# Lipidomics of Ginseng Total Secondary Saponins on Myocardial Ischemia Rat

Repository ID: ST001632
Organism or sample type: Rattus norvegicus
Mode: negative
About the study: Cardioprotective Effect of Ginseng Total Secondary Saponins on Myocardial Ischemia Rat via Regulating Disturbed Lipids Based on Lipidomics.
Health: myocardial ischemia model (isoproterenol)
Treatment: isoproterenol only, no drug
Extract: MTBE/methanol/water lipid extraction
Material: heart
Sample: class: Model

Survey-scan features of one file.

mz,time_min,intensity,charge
568.006,9.10,1.3e3,-
568.050,9.10,1.3e3,-
568.774,9.10,1.3e3,-
568.080,9.10,1.3e3,-
567.974,9.10,1.2e3,-
569.250,9.10,1.2e3,-
568.728,9.10,1.2e3,-
558.333,9.12,1.1e4,1
552.330,9.12,4.6e3,-
568.630,9.12,2.1e3,-
568.673,9.12,1.9e3,-
569.227,9.12,1.4e3,-
568.001,9.12,1.4e3,-
568.701,9.12,1.3e3,2
567.913,9.12,1.2e3,-
568.782,9.12,1.1e3,-
1139.649,9.14,5.9e3,-
1003.634,9.14,2.4e3,-
715.470,9.18,6.2e3,-
501.836,9.18,5.7e3,-
829.557,9.18,4.8e3,-
636.308,9.18,1.2e3,-
481.294,9.19,4.1e3,-
610.266,9.19,3.6e3,-
480.525,9.19,1.8e3,-
1037.657,9.21,1.1e4,-
530.325,9.21,5.3e3,-
1045.578,9.21,2.6e3,-
565.286,9.23,8.7e3,-
987.640,9.23,7.0e3,-
564.270,9.23,5.0e3,-
543.304,9.23,3.8e3,-
1119.583,9.23,3.2e3,-
966.660,9.24,7.2e3,1
791.489,9.24,6.7e3,-
684.271,9.24,6.5e3,-
716.474,9.24,2.8e3,-
538.268,9.24,2.7e3,-
482.316,9.28,5.4e3,-
1022.569,9.28,5.0e3,-
